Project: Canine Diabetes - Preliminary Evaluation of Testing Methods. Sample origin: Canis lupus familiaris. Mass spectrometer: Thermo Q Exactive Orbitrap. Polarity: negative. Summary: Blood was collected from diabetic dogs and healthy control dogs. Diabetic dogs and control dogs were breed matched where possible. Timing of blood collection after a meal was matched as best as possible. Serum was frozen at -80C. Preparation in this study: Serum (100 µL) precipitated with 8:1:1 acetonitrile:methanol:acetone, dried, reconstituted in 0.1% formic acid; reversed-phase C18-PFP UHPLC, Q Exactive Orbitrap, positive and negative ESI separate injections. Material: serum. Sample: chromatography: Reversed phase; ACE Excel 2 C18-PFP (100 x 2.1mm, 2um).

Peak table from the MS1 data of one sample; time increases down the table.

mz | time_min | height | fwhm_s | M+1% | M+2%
130.0411 | 0.05 | 6.4e5 | 1 | - | -
120.0205 | 0.05 | 4.9e5 | 1 | - | -
145.0519 | 0.05 | 4.6e5 | 1 | - | -
123.0314 | 0.05 | 4.2e5 | 1 | - | -
108.0204 | 0.05 | 3.9e5 | 1 | - | -
143.0362 | 0.05 | 3.3e5 | 1 | - | -
157.0520 | 0.05 | 2.6e5 | 1 | - | -
122.0473 | 0.05 | 2.5e5 | 1 | - | -
119.0250 | 0.05 | 1.9e5 | 1 | - | -
124.0153 | 0.05 | 1.6e5 | 1 | - | -
138.0422 | 0.05 | 1.5e5 | 2 | - | -
126.9051 | 0.05 | 9.7e4 | 1 | - | -
121.0157 | 0.05 | 5.0e5 | 2 | - | -
119.0364 | 0.05 | 4.4e5 | 1 | - | -
159.0425 | 0.05 | 4.2e5 | 1 | - | -
90.0094 | 0.05 | 3.9e5 | 1 | - | -
135.0315 | 0.05 | 3.5e5 | 2 | - | -
174.0534 | 0.05 | 3.0e5 | 1 | - | -
163.0374 | 0.05 | 2.8e5 | 1 | - | -
94.0044 | 0.05 | 2.7e5 | 1 | - | -
200.0439 | 0.05 | 2.7e5 | 1 | - | -
110.0360 | 0.05 | 2.7e5 | 2 | - | -
144.0317 | 0.05 | 2.7e5 | 2 | - | -
134.0473 | 0.05 | 2.6e5 | 1 | - | -
134.0361 | 0.05 | 2.5e5 | 1 | - | -
83.0358 | 0.05 | 2.1e5 | 1 | - | -
188.0327 | 0.05 | 2.0e5 | 1 | - | -
184.0377 | 0.05 | 1.9e5 | 1 | - | -
148.0266 | 0.05 | 1.7e5 | 1 | - | -
163.0627 | 0.05 | 1.7e5 | 1 | - | -
179.0566 | 0.05 | 1.7e5 | 1 | - | -
82.0406 | 0.05 | 1.6e5 | 1 | - | -
199.0486 | 0.05 | 1.5e5 | 1 | - | -
203.9368 | 0.05 | 1.5e5 | 1 | - | -
187.0375 | 0.05 | 1.5e5 | 1 | - | -
80.9164 | 0.05 | 1.4e5 | 1 | - | -
177.0531 | 0.05 | 1.4e5 | 1 | - | -
202.0484 | 0.05 | 1.4e5 | 1 | - | -
78.9184 | 0.05 | 1.4e5 | 1 | - | -
194.0301 | 0.05 | 1.4e5 | 1 | - | -
227.0548 | 0.05 | 1.4e5 | 1 | - | -
149.0469 | 0.05 | 1.3e5 | 2 | - | -
187.0487 | 0.05 | 1.3e5 | 1 | - | -
96.0200 | 0.05 | 1.2e5 | 1 | - | -
176.0214 | 0.05 | 1.2e5 | 1 | - | -
173.0581 | 0.05 | 1.2e5 | 1 | - | -
186.0534 | 0.05 | 1.2e5 | 1 | - | -
189.0531 | 0.05 | 1.2e5 | 1 | - | -
179.0194 | 0.05 | 1.1e5 | 1 | - | -
218.0426 | 0.05 | 1.1e5 | 1 | - | -
164.0578 | 0.05 | 1.0e5 | 1 | - | -
201.0643 | 0.05 | 1.0e5 | 1 | - | -
203.0317 | 0.05 | 9.9e4 | 1 | - | -
163.0266 | 0.05 | 9.4e4 | 1 | - | -
201.0532 | 0.05 | 9.4e4 | 1 | - | -
214.0596 | 0.05 | 9.1e4 | 1 | - | -
226.0597 | 0.05 | 9.0e4 | 1 | - | -
225.0628 | 0.05 | 9.0e4 | 1 | - | -
212.0438 | 0.05 | 8.7e4 | 1 | - | -
213.0644 | 0.05 | 8.4e4 | 1 | - | -
198.0534 | 0.05 | 8.1e4 | 1 | - | -
200.0328 | 0.05 | 7.9e4 | 1 | - | -
854.5921 | 0.06 | 4.5e5 | 1 | 46 | -
84.9508 | 0.06 | 4.3e5 | 1 | - | -
163.9083 | 0.06 | 4.2e5 | 1 | - | -
830.5917 | 0.06 | 4.1e5 | 1 | 49 | -
174.8871 | 0.06 | 3.9e5 | 1 | - | -
384.9353 | 0.06 | 3.3e5 | 1 | - | -
165.9060 | 0.06 | 2.7e5 | 1 | - | -
149.9945 | 0.06 | 2.5e5 | 1 | - | -
165.0412 | 0.06 | 2.2e5 | 1 | - | -
878.5923 | 0.06 | 2.2e5 | 1 | - | -
123.9021 | 0.06 | 1.9e5 | 2 | - | -
126.9361 | 0.06 | 1.6e5 | 1 | - | -
125.9000 | 0.06 | 1.2e5 | 2 | - | -
162.9825 | 0.06 | 8.1e4 | 2 | - | -
134.8947 | 0.06 | 4.6e5 | 1 | - | -
146.9233 | 0.06 | 4.3e5 | 1 | - | -
109.9860 | 0.06 | 3.5e5 | 1 | - | -
118.9269 | 0.06 | 3.3e5 | 1 | - | -
163.8976 | 0.06 | 3.1e5 | 1 | - | -
119.9076 | 0.06 | 2.5e5 | 1 | - | -
99.9255 | 0.06 | 2.4e5 | 1 | - | -
194.9243 | 0.06 | 2.3e5 | 1 | - | -
328.9039 | 0.06 | 1.9e5 | 1 | - | -
252.9035 | 0.06 | 1.9e5 | 1 | - | -
129.9758 | 0.06 | 1.9e5 | 1 | - | -
148.9188 | 0.06 | 1.8e5 | 1 | - | -
260.9162 | 0.06 | 1.8e5 | 1 | - | -
216.8536 | 0.06 | 1.7e5 | 1 | - | -
804.5756 | 0.06 | 1.7e5 | 1 | - | -
452.9227 | 0.06 | 1.5e5 | 1 | - | -
326.9034 | 0.07 | 4.6e5 | 1 | - | -
394.8907 | 0.07 | 3.3e5 | 1 | - | -
132.8679 | 0.07 | 3.1e5 | 2 | - | -
310.9310 | 0.07 | 3.1e5 | 1 | - | -
134.8655 | 0.07 | 2.9e5 | 2 | - | -
128.9597 | 0.07 | 2.2e5 | 1 | - | -
102.9488 | 0.07 | 2.2e5 | 2 | - | -
378.9185 | 0.07 | 1.6e5 | 1 | - | -
320.8881 | 0.07 | 1.5e5 | 1 | - | -
121.0295 | 0.07 | 1.4e5 | 1 | - | -
143.9238 | 0.07 | 1.4e5 | 1 | - | -
308.8638 | 0.07 | 1.4e5 | 1 | - | -
113.9808 | 0.07 | 1.2e5 | 2 | - | -
140.9862 | 0.07 | 1.2e5 | 3 | - | -
150.9829 | 0.07 | 1.2e5 | 2 | - | -
139.8972 | 0.07 | 1.1e5 | 1 | - | -
136.8629 | 0.07 | 1.0e5 | 2 | - | -
137.0242 | 0.07 | 9.2e4 | 1 | - | -
207.9311 | 0.07 | 8.7e4 | 1 | - | -
102.9331 | 0.07 | 7.6e4 | 1 | - | -
336.8585 | 0.07 | 7.6e4 | 1 | - | -
143.9390 | 0.07 | 5.4e5 | 1 | - | -
122.0362 | 0.07 | 5.0e5 | 1 | - | -
109.0407 | 0.07 | 4.8e5 | 2 | - | -
107.0251 | 0.07 | 3.6e5 | 1 | - | -
125.0357 | 0.07 | 3.2e5 | 1 | - | -
178.9777 | 0.07 | 2.8e5 | 1 | - | -
152.9785 | 0.07 | 2.7e5 | 7 | - | -
111.0200 | 0.07 | 2.7e5 | 1 | - | -
140.0467 | 0.07 | 2.0e5 | 2 | - | -
231.9315 | 0.07 | 1.9e5 | 3 | 14 | -
164.9570 | 0.07 | 1.9e5 | 1 | - | -
123.0201 | 0.07 | 1.8e5 | 3 | - | -
240.9109 | 0.07 | 1.7e5 | 1 | - | -
95.0248 | 0.07 | 1.5e5 | 1 | - | -
127.0514 | 0.07 | 1.3e5 | 1 | - | -
164.0467 | 0.07 | 1.3e5 | 1 | - | -
121.0408 | 0.07 | 1.3e5 | 2 | - | -
97.0405 | 0.07 | 9.8e4 | 1 | - | -
255.9162 | 0.07 | 9.0e4 | 1 | - | -
154.9743 | 0.07 | 8.4e4 | 1 | - | -
84.0087 | 0.07 | 3.0e5 | 2 | - | -
124.0278 | 0.07 | 1.7e5 | 1 | - | -
114.0196 | 0.07 | 1.7e5 | 31 | - | -
155.9915 | 0.07 | 1.3e5 | 1 | - | -
98.0245 | 0.07 | 1.2e5 | 33 | - | -
102.0195 | 0.07 | 9.7e4 | 18 | - | -
157.0254 | 0.07 | 9.5e4 | 2 | - | -
139.0149 | 0.07 | 8.1e4 | 1 | - | -
130.0146 | 0.08 | 4.4e5 | 5 | - | -
103.0034 | 0.08 | 2.8e5 | 10 | - | -
112.0040 | 0.08 | 1.5e5 | 12 | - | -
199.9812 | 0.08 | 1.1e5 | 2 | - | -
344.8798 | 0.08 | 1.1e5 | 19 | - | -
229.9158 | 0.08 | 9.7e4 | 3 | - | -
171.9105 | 0.08 | 9.4e4 | 2 | - | -
185.9130 | 0.08 | 1.5e5 | 2 | 22 | -
101.0242 | 0.09 | 1.4e5 | 10 | - | -
178.8839 | 0.10 | 1.6e5 | 25 | - | -
162.8391 | 0.10 | 6.2e5 | 16 | 3 | 31
160.8420 | 0.11 | 6.3e5 | 14 | - | -
197.8079 | 0.13 | 1.6e5 | 10 | - | -
195.8109 | 0.13 | 1.4e5 | 10 | - | -
199.8050 | 0.13 | 8.8e4 | 9 | - | -
92.0250 | 0.14 | 4.7e5 | 11 | - | -
100.9880 | 0.15 | 7.5e4 | 6 | - | -
72.9925 | 0.16 | 4.9e5 | 33 | - | -
75.0082 | 0.16 | 1.3e5 | 34 | - | -
138.0309 | 0.17 | 1.4e5 | 13 | - | -
89.0099 | 0.18 | 1.5e5 | 7 | - | -
112.9990 | 0.19 | 2.6e5 | 31 | - | -
92.0066 | 0.19 | 1.4e5 | 8 | - | -
103.0146 | 0.22 | 1.6e5 | 33 | - | -
127.0149 | 0.25 | 7.4e4 | 35 | - | -
92.0066 | 0.25 | 1.4e5 | 3 | - | -
89.0750 | 0.26 | 1.1e5 | 3 | - | -
148.9546 | 0.26 | 9.5e4 | 33 | - | -
88.8992 | 0.27 | 1.0e5 | 2 | - | -
198.9363 | 0.27 | 1.7e5 | 33 | - | -
92.0250 | 0.29 | 2.1e5 | 2 | - | -
100.9879 | 0.30 | 8.8e4 | 3 | - | -
93.0075 | 0.31 | 7.4e4 | 13 | - | -
92.0250 | 0.34 | 1.5e5 | 1 | - | -
100.9879 | 0.35 | 8.5e4 | 2 | - | -
134.9939 | 0.36 | 1.6e5 | 32 | - | -
89.0097 | 0.36 | 1.7e5 | 8 | - | -
92.0250 | 0.36 | 1.4e5 | 3 | - | -
100.9879 | 0.39 | 8.5e4 | 3 | - | -
88.9651 | 0.39 | 1.7e5 | 3 | - | -
89.0753 | 0.40 | 9.4e4 | 1 | - | -
88.8991 | 0.40 | 7.7e4 | 1 | - | -
92.0250 | 0.40 | 1.4e5 | 1 | - | -
96.9693 | 0.41 | 3.9e5 | 34 | - | -
100.9878 | 0.42 | 9.0e4 | 1 | - | -
92.0250 | 0.43 | 1.1e5 | 3 | - | -
90.9920 | 0.44 | 3.7e5 | 33 | - | -
89.0238 | 0.44 | 1.5e5 | 33 | - | -
89.0100 | 0.44 | 1.5e5 | 5 | - | -
133.0143 | 0.45 | 1.4e5 | 30 | - | -
117.9863 | 0.46 | 1.6e5 | 32 | - | -
186.9648 | 0.46 | 1.5e5 | 32 | - | -
83.0246 | 0.47 | 1.8e5 | 11 | - | -
100.9879 | 0.47 | 9.0e4 | 3 | - | -
92.0251 | 0.47 | 9.8e4 | 10 | - | -
87.0084 | 0.49 | 3.1e5 | 34 | - | -
118.9986 | 0.49 | 5.7e5 | 33 | - | -
196.9206 | 0.51 | 8.5e4 | 32 | - | -
92.0066 | 0.52 | 1.5e5 | 25 | - | -
178.9834 | 0.52 | 1.9e5 | 30 | 4 | -
221.9407 | 0.52 | 7.5e4 | 33 | - | -
89.0101 | 0.53 | 1.7e5 | 6 | - | -
100.9878 | 0.54 | 8.8e4 | 1 | - | -
257.8191 | 0.55 | 8.0e4 | 13 | - | -
255.8221 | 0.55 | 8.2e4 | 8 | - | -
100.9879 | 0.56 | 8.4e4 | 2 | - | -
188.9128 | 0.57 | 3.7e5 | 32 | 5 | -
232.9027 | 0.57 | 3.7e5 | 32 | 7 | -
322.8978 | 0.57 | 2.2e5 | 32 | 10 | -
197.8079 | 0.57 | 1.6e5 | 4 | - | -
195.8109 | 0.57 | 1.4e5 | 3 | - | -
199.8050 | 0.57 | 8.6e4 | 4 | - | -
204.9795 | 0.57 | 1.0e5 | 23 | - | -
89.0750 | 0.58 | 1.2e5 | 1 | - | -
298.9166 | 0.59 | 2.7e5 | 7 | 17 | 6
88.9653 | 0.59 | 1.7e5 | 6 | - | -
232.9744 | 0.59 | 1.3e5 | 29 | - | -
88.8991 | 0.59 | 1.0e5 | 2 | - | -
216.9297 | 0.59 | 2.1e5 | 4 | - | -
222.9356 | 0.59 | 1.1e5 | 32 | - | -
100.9879 | 0.59 | 8.0e4 | 2 | - | -
290.9481 | 0.59 | 3.7e5 | 3 | 21 | -
148.9495 | 0.60 | 1.1e5 | 3 | 8 | 47
178.9490 | 0.60 | 9.4e4 | 4 | - | -
146.9612 | 0.61 | 6.1e5 | 3 | - | -
168.8362 | 0.61 | 6.0e5 | 2 | - | -
172.9404 | 0.61 | 4.9e5 | 3 | 3 | -
164.9272 | 0.61 | 4.5e5 | 3 | - | -
304.9140 | 0.61 | 2.7e5 | 2 | 8 | -
288.9363 | 0.61 | 1.4e5 | 2 | 16 | -
307.9289 | 0.61 | 1.4e5 | 3 | - | -
166.9243 | 0.61 | 1.3e5 | 5 | - | -
256.9550 | 0.61 | 1.3e5 | 4 | 15 | -
89.0109 | 0.61 | 1.2e5 | 2 | - | -
302.8984 | 0.61 | 1.2e5 | 2 | - | -
130.9836 | 0.61 | 1.0e5 | 3 | - | -
208.9169 | 0.61 | 1.0e5 | 32 | - | -
150.9627 | 0.61 | 9.3e4 | 33 | - | -
418.9034 | 0.61 | 3.4e5 | 3 | - | -
284.9175 | 0.61 | 1.6e5 | 3 | - | -
134.8654 | 0.61 | 1.4e5 | 4 | - | -
224.9505 | 0.61 | 1.3e5 | 2 | - | -
204.9569 | 0.61 | 1.1e5 | 5 | - | -
330.9245 | 0.61 | 9.6e4 | 2 | - | -
232.9147 | 0.61 | 9.6e4 | 1 | - | -
530.8801 | 0.61 | 9.3e4 | 1 | - | -
328.9077 | 0.61 | 8.6e4 | 1 | - | -
148.9670 | 0.61 | 7.5e4 | 5 | - | -
240.9279 | 0.62 | 4.5e5 | 2 | - | -
146.9467 | 0.62 | 3.2e5 | 1 | - | -
440.8855 | 0.62 | 1.2e5 | 1 | - | -
164.9569 | 0.62 | 1.2e5 | 1 | - | -
286.9341 | 0.62 | 1.1e5 | 1 | - | -
352.9059 | 0.62 | 9.8e4 | 1 | - | -
148.9438 | 0.62 | 9.2e4 | 1 | - | -
84.9902 | 0.62 | 6.3e5 | 3 | - | -
228.9600 | 0.62 | 5.8e5 | 5 | 6 | -
310.9313 | 0.62 | 5.4e5 | 2 | - | -
308.9156 | 0.62 | 3.8e5 | 1 | - | -
226.9660 | 0.62 | 3.2e5 | 2 | 17 | -
376.9030 | 0.62 | 2.5e5 | 1 | - | -
294.9533 | 0.62 | 2.0e5 | 2 | 19 | 18
304.9032 | 0.62 | 1.6e5 | 1 | - | -
236.9161 | 0.62 | 1.4e5 | 1 | - | -
512.8796 | 0.62 | 1.4e5 | 1 | - | -
172.9703 | 0.62 | 9.8e4 | 2 | - | -
123.9021 | 0.62 | 9.2e4 | 1 | - | -
222.9470 | 0.62 | 8.9e4 | 34 | - | -
336.9410 | 0.62 | 8.8e4 | 2 | - | -
446.9041 | 0.62 | 6.4e5 | 2 | 9 | -
536.8960 | 0.62 | 6.1e5 | 1 | 13 | -
268.9526 | 0.62 | 5.4e5 | 2 | 7 | -
358.9223 | 0.62 | 5.4e5 | 2 | 7 | 14
378.9183 | 0.62 | 5.1e5 | 1 | 8 | 21
334.9245 | 0.62 | 5.0e5 | 2 | 8 | -
128.9805 | 0.62 | 2.8e5 | 2 | - | -
402.9113 | 0.62 | 2.8e5 | 2 | - | -
514.8941 | 0.62 | 2.6e5 | 2 | - | -
582.8864 | 0.62 | 2.0e5 | 2 | - | -
178.9573 | 0.62 | 1.7e5 | 3 | - | -
340.9368 | 0.62 | 1.6e5 | 1 | - | -
184.9703 | 0.62 | 1.1e5 | 2 | - | -
378.8882 | 0.62 | 1.1e5 | 2 | - | -
211.9811 | 0.62 | 9.6e4 | 2 | - | -
430.9291 | 0.62 | 9.5e4 | 1 | - | -
244.9287 | 0.62 | 8.0e4 | 2 | - | -
716.8417 | 0.62 | 7.9e4 | 1 | - | -
356.9060 | 0.62 | 7.7e4 | 2 | - | -
199.9812 | 0.62 | 7.6e4 | 2 | - | -
648.8754 | 0.63 | 5.5e5 | 2 | - | -
380.9042 | 0.63 | 5.1e5 | 2 | 10 | -
448.8910 | 0.63 | 4.1e5 | 2 | 10 | -
516.8780 | 0.63 | 3.3e5 | 2 | 22 | -
584.8657 | 0.63 | 3.1e5 | 2 | 30 | -
652.8545 | 0.63 | 2.9e5 | 2 | 48 | -
362.9406 | 0.63 | 2.7e5 | 2 | 17 | 16
114.9361 | 0.63 | 2.3e5 | 1 | - | -
446.8753 | 0.63 | 1.9e5 | 2 | - | -
650.8762 | 0.63 | 1.6e5 | 2 | - | -
490.8653 | 0.63 | 1.6e5 | 2 | - | -
292.9511 | 0.63 | 1.5e5 | 2 | - | -
514.8613 | 0.63 | 1.5e5 | 2 | 39 | -
116.9344 | 0.63 | 1.3e5 | 1 | - | -
619.8694 | 0.63 | 1.3e5 | 2 | - | -
394.8908 | 0.63 | 9.9e4 | 2 | - | -
558.8843 | 0.63 | 9.1e4 | 2 | - | -
686.8570 | 0.63 | 8.1e4 | 1 | - | -
445.8683 | 0.63 | 8.1e4 | 2 | - | -
754.8450 | 0.63 | 7.7e4 | 1 | - | -
720.8430 | 0.63 | 2.5e5 | 2 | - | -
788.8321 | 0.63 | 1.7e5 | 2 | - | -
856.8195 | 0.63 | 1.4e5 | 2 | 74 | -
755.8522 | 0.63 | 1.3e5 | 2 | - | -
718.8537 | 0.63 | 1.3e5 | 1 | 61 | -
760.8532 | 0.63 | 1.0e5 | 1 | - | -
924.8080 | 0.63 | 1.0e5 | 2 | 70 | -
582.8473 | 0.63 | 8.0e4 | 2 | - | -
922.8039 | 0.63 | 7.5e4 | 1 | - | -
891.8274 | 0.63 | 7.5e4 | 1 | - | -
586.8817 | 0.63 | 6.4e5 | 2 | - | -
654.8695 | 0.63 | 6.0e5 | 2 | 45 | -
722.8570 | 0.63 | 5.3e5 | 2 | 58 | -
858.8322 | 0.63 | 3.6e5 | 2 | 61 | -
926.8209 | 0.63 | 2.5e5 | 2 | 63 | -
757.8586 | 0.63 | 2.2e5 | 2 | - | -
688.8640 | 0.63 | 1.5e5 | 2 | - | -
789.8441 | 0.63 | 1.4e5 | 2 | - | -
721.8561 | 0.63 | 1.4e5 | 2 | - | -
756.8532 | 0.63 | 1.2e5 | 2 | - | -
687.8630 | 0.63 | 8.9e4 | 2 | - | -
724.3656 | 0.63 | 8.3e4 | 2 | - | -
854.8086 | 0.63 | 8.2e4 | 1 | - | -
670.8534 | 0.63 | 7.9e4 | 1 | - | -
790.8446 | 0.64 | 4.0e5 | 2 | 58 | -
689.8718 | 0.64 | 2.1e5 | 2 | - | -
825.8470 | 0.64 | 2.0e5 | 2 | - | -
620.8761 | 0.64 | 1.6e5 | 1 | - | -
621.8840 | 0.64 | 1.4e5 | 2 | - | -
824.8377 | 0.64 | 1.0e5 | 2 | - | -
786.8207 | 0.64 | 9.6e4 | 1 | - | -
602.8472 | 0.64 | 8.2e4 | 2 | - | -
622.8913 | 0.64 | 2.4e5 | 2 | - | -
155.9915 | 0.64 | 9.9e4 | 3 | - | -
758.3606 | 0.64 | 8.7e4 | 1 | - | -
823.8405 | 0.64 | 8.0e4 | 2 | - | -
959.8127 | 0.64 | 7.5e4 | 1 | 58 | 109
861.3493 | 0.64 | 2.4e5 | 2 | 94 | -
691.3805 | 0.64 | 2.0e5 | 2 | 51 | -
929.3369 | 0.64 | 1.7e5 | 2 | 86 | -
936.8201 | 0.64 | 1.6e5 | 1 | 23 | -
994.8076 | 0.64 | 8.5e4 | 2 | 54 | -
792.3542 | 0.64 | 7.8e4 | 2 | - | -
894.8419 | 0.65 | 5.1e5 | 2 | 19 | -
962.8289 | 0.65 | 3.6e5 | 2 | 21 | -
996.8229 | 0.65 | 2.6e5 | 2 | 22 | -
759.3678 | 0.65 | 2.6e5 | 2 | 55 | -
868.8358 | 0.65 | 2.1e5 | 2 | - | -
698.8675 | 0.65 | 1.9e5 | 1 | - | -
587.8879 | 0.65 | 1.8e5 | 2 | - | -
893.8344 | 0.65 | 1.3e5 | 2 | - | -
970.8153 | 0.65 | 1.2e5 | 2 | - | -
140.9807 | 0.65 | 9.6e4 | 3 | - | -
451.9121 | 0.65 | 9.0e4 | 2 | - | -
937.3228 | 0.65 | 8.5e4 | 1 | - | -
383.9237 | 0.65 | 7.9e4 | 2 | - | -
793.3617 | 0.65 | 3.1e5 | 2 | 109 | -
740.8467 | 0.65 | 3.0e5 | 2 | 21 | -
834.8405 | 0.65 | 2.9e5 | 1 | - | -
800.8484 | 0.65 | 2.5e5 | 1 | 20 | -
766.8536 | 0.65 | 2.5e5 | 1 | 19 | -
725.3745 | 0.65 | 2.4e5 | 2 | - | -
732.8615 | 0.65 | 1.8e5 | 2 | - | -
902.8282 | 0.65 | 1.7e5 | 2 | - | -
876.8226 | 0.65 | 1.6e5 | 1 | 26 | -
895.3429 | 0.65 | 1.6e5 | 2 | 60 | -
963.3297 | 0.65 | 1.3e5 | 2 | 59 | -
944.8086 | 0.65 | 1.1e5 | 2 | - | -
664.8741 | 0.65 | 1.1e5 | 1 | - | -
692.8440 | 0.65 | 8.8e4 | 2 | - | -
767.3556 | 0.65 | 8.7e4 | 1 | 54 | -
298.9062 | 0.65 | 8.7e4 | 1 | - | -
456.8637 | 0.65 | 8.5e4 | 1 | - | -
320.8889 | 0.65 | 8.2e4 | 1 | - | -
835.3424 | 0.65 | 7.9e4 | 1 | - | -
604.8718 | 0.65 | 6.3e5 | 2 | 15 | 12
594.8528 | 0.65 | 6.0e5 | 1 | 10 | 14
400.9093 | 0.65 | 5.7e5 | 2 | - | -
662.8405 | 0.65 | 5.5e5 | 1 | - | -
730.8281 | 0.65 | 4.7e5 | 1 | - | -
798.8152 | 0.65 | 4.7e5 | 1 | - | -
866.8046 | 0.65 | 4.4e5 | 1 | - | -
264.9342 | 0.65 | 4.1e5 | 2 | - | -
672.8597 | 0.65 | 4.0e5 | 2 | 15 | 11
761.8442 | 0.65 | 3.2e5 | 1 | - | -
827.3562 | 0.65 | 2.9e5 | 2 | - | -
934.7913 | 0.65 | 2.8e5 | 1 | - | -
232.9349 | 0.65 | 2.7e5 | 1 | - | -
727.8501 | 0.65 | 2.7e5 | 1 | - | -
693.8558 | 0.65 | 2.5e5 | 1 | - | -
